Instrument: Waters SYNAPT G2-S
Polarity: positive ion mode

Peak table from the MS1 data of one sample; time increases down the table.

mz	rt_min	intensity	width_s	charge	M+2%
557.962	18.86	1.4e2	5	-	-
296.956	18.86	1.4e2	16	-	-
424.983	18.86	1.2e2	10	-	-
498.936	18.86	1.2e2	10	-	-
572.944	18.86	1.2e2	12	-	-
354.286	18.88	3.7e2	26	-	-
288.040	18.88	3.3e2	19	-	-
217.104	18.88	2.7e2	18	-	-
209.173	18.88	1.4e2	13	-	-
385.991	18.88	1.2e2	9	-	-
243.987	18.89	2.6e2	12	-	-
438.960	18.89	1.7e2	20	-	-
102.009	18.91	3.7e2	15	-	-
260.956	18.91	3.5e2	48	-	-
550.624	18.91	3.4e2	21	-	-
241.001	18.91	3.2e2	7	-	-
278.954	18.91	2.4e2	7	-	-
342.982	18.91	2.2e2	18	-	-
259.999	18.91	2.1e2	13	-	-
527.004	18.91	1.3e2	16	-	-
638.962	18.91	1.2e2	24	-	-
102.020	18.91	1.2e2	8	-	-
413.266	18.93	2.4e2	8	-	-
300.024	18.94	2.6e2	8	-	-
345.072	18.94	1.9e2	21	-	-
693.184	18.94	1.8e2	14	-	-
542.980	18.94	1.5e2	13	-	-
526.006	18.94	1.5e2	16	-	-
271.164	18.94	1.4e2	11	-	-
416.930	18.94	1.4e2	7	-	-
216.941	18.94	1.2e2	9	-	-
781.145	18.96	1.4e2	11	-	-
502.964	18.96	1.3e2	10	-	-
832.229	18.98	4.4e2	7	-	-
199.979	18.98	2.2e2	6	-	-
199.180	18.98	2.1e2	15	-	-
280.096	18.98	1.9e2	26	-	-
258.970	18.98	1.5e2	8	-	-
258.959	18.98	1.5e2	13	-	-
262.981	19.00	3.6e2	9	-	-
267.033	19.00	2.5e2	26	-	-
356.963	19.00	2.3e2	7	-	-
731.135	19.00	2.0e2	5	-	-
182.189	19.00	1.7e2	24	-	-
526.427	19.00	1.4e2	8	-	-
611.181	19.01	3.2e2	40	1	47
388.393	19.01	2.6e2	10	-	-
399.248	19.01	1.9e2	20	-	-
487.500	19.03	2.8e2	17	-	-
368.024	19.03	2.7e2	5	-	-
182.014	19.03	2.4e2	15	-	-
414.954	19.05	4.7e2	22	-	-
173.079	19.05	1.6e2	17	-	-
200.988	19.05	1.6e2	14	-	-
158.997	19.05	1.3e2	15	-	-
342.986	19.06	2.3e2	30	-	-
615.451	19.06	1.6e2	10	-	-
326.981	19.06	1.4e2	15	-	-
687.199	19.08	3.1e2	13	-	-
400.982	19.08	1.4e2	13	-	-
466.004	19.11	3.0e2	7	-	-
693.176	19.11	2.6e2	30	-	-
761.223	19.11	2.3e2	12	-	-
127.026	19.11	2.2e2	38	-	-
230.141	19.11	2.0e2	12	-	-
165.115	19.11	1.9e2	11	-	-
400.969	19.11	1.9e2	9	-	-
213.112	19.11	1.3e2	19	-	-
624.958	19.11	1.2e2	8	-	-
143.039	19.13	4.7e2	14	-	-
300.022	19.13	3.5e2	9	-	-
800.248	19.13	3.1e2	6	-	-
258.963	19.13	2.4e2	11	-	-
610.191	19.13	2.1e2	8	-	-
274.976	19.13	1.7e2	17	-	-
140.987	19.13	1.5e2	4	-	-
715.158	19.13	1.5e2	27	-	-
344.985	19.13	1.4e2	20	-	-
139.123	19.13	1.4e2	17	-	-
101.020	19.14	4.0e2	43	-	-
244.979	19.14	3.6e2	13	-	-
466.997	19.14	3.6e2	20	-	-
439.170	19.14	1.5e2	11	-	-
423.979	19.14	1.5e2	13	-	-
145.036	19.14	1.4e2	13	-	-
200.973	19.16	2.9e2	10	-	-
199.976	19.16	2.1e2	10	-	-
459.007	19.16	1.2e2	20	-	-
260.959	19.18	2.8e2	13	-	-
325.010	19.18	2.5e2	49	-	-
160.044	19.18	2.1e2	12	-	-
316.996	19.18	1.6e2	22	-	-
372.943	19.18	1.4e2	24	-	-
496.952	19.20	4.5e2	17	-	-
278.952	19.20	2.2e2	20	-	-
562.976	19.20	1.8e2	23	-	-
310.009	19.20	1.5e2	23	-	-
422.934	19.20	1.3e2	12	-	-
249.001	19.20	1.2e2	9	-	-
393.296	19.21	2.3e2	6	-	-
327.005	19.21	2.1e2	33	-	-
360.957	19.21	2.1e2	32	-	-
141.005	19.21	2.0e2	32	-	-
358.961	19.21	1.7e2	19	-	-
688.190	19.21	1.6e2	5	-	-
540.977	19.21	1.5e2	10	-	-
516.538	19.21	1.4e2	26	-	-
308.009	19.23	4.6e2	10	-	-
388.392	19.23	3.2e2	8	-	-
241.270	19.23	3.0e2	14	-	-
359.238	19.23	2.5e2	18	-	-
836.232	19.23	2.2e2	6	-	-
181.170	19.23	2.0e2	15	-	-
101.950	19.23	1.8e2	16	-	-
215.124	19.23	1.3e2	8	-	-
102.968	19.25	4.5e2	22	-	-
306.306	19.25	2.9e2	13	-	-
779.150	19.25	2.0e2	16	-	-
300.982	19.25	1.5e2	8	-	-
721.506	19.25	1.4e2	9	-	-
368.022	19.26	4.0e2	12	-	-
449.024	19.26	2.8e2	5	-	-
340.981	19.26	2.5e2	4	-	-
100.971	19.26	2.5e2	20	-	-
103.076	19.26	2.4e2	62	-	-
341.984	19.26	1.7e2	14	-	-
406.989	19.26	1.5e2	4	-	-
401.217	19.26	1.4e2	6	-	-
451.021	19.26	1.3e2	18	-	-
267.037	19.28	3.5e2	18	-	-
556.966	19.28	3.4e2	4	-	-
170.130	19.28	2.1e2	22	-	-
542.983	19.28	2.0e2	25	-	-
751.215	19.28	1.8e2	6	-	-
527.007	19.28	1.7e2	21	-	-
370.018	19.28	1.7e2	33	-	-
126.999	19.28	1.4e2	13	-	-
302.018	19.30	3.5e2	14	-	-
244.981	19.30	3.0e2	9	-	-
711.204	19.30	2.6e2	16	-	-
225.024	19.30	2.6e2	8	-	-
368.018	19.30	2.3e2	7	-	-
578.956	19.30	1.4e2	14	-	-
359.243	19.30	1.3e2	8	-	-
376.356	19.30	1.3e2	13	-	-
760.205	19.32	4.4e2	11	-	-
280.978	19.32	2.3e2	76	-	-
429.233	19.32	1.6e2	6	-	-
504.978	19.32	1.2e2	9	-	-
400.952	19.33	1.4e2	15	-	-
309.012	19.35	4.3e2	16	-	-
247.002	19.35	3.5e2	6	-	-
834.243	19.35	3.1e2	14	1	-
536.161	19.35	2.2e2	26	-	-
693.167	19.35	2.1e2	17	-	-
187.125	19.35	1.4e2	5	-	-
180.978	19.38	3.2e2	43	-	-
174.090	19.38	2.6e2	6	-	-
278.955	19.38	2.5e2	9	-	-
258.967	19.38	2.4e2	17	-	-
200.989	19.38	2.2e2	6	-	-
496.946	19.38	2.1e2	7	-	-
126.030	19.38	1.9e2	26	-	-
406.984	19.38	1.9e2	11	-	-
158.996	19.38	1.7e2	15	-	-
502.968	19.38	1.3e2	26	-	-
356.965	19.40	3.8e2	18	-	-
203.061	19.40	2.8e2	12	-	-
271.166	19.40	2.0e2	7	-	-
833.223	19.40	1.7e2	9	-	-
209.153	19.40	1.3e2	8	-	-
557.965	19.40	1.3e2	23	-	-
323.994	19.41	4.1e2	8	-	-
611.187	19.41	2.4e2	25	-	-
368.426	19.41	2.0e2	12	-	-
303.016	19.43	2.5e2	8	-	-
385.996	19.43	2.2e2	17	-	-
801.242	19.43	1.9e2	37	1	-
273.166	19.43	1.3e2	46	-	-
258.993	19.45	1.9e2	6	-	-
107.009	19.45	1.8e2	8	-	-
141.006	19.45	1.4e2	12	-	-
172.943	19.45	1.3e2	19	-	-
288.042	19.46	3.1e2	5	-	-
562.984	19.46	1.6e2	7	-	-
612.185	19.46	1.5e2	12	-	-
102.021	19.46	1.4e2	7	-	-
160.011	19.46	1.3e2	12	-	-
129.102	19.46	1.2e2	20	-	-
388.392	19.50	3.3e2	27	-	-
400.974	19.52	2.6e2	6	-	-
482.976	19.52	2.2e2	48	-	-
481.979	19.52	2.2e2	19	-	-
537.165	19.52	1.4e2	12	-	-
451.024	19.52	1.2e2	6	-	-
760.228	19.53	3.6e2	9	-	-
171.150	19.53	3.1e2	10	-	-
640.938	19.53	1.6e2	11	-	-
663.445	19.53	1.5e2	10	-	-
268.038	19.53	1.4e2	10	-	-
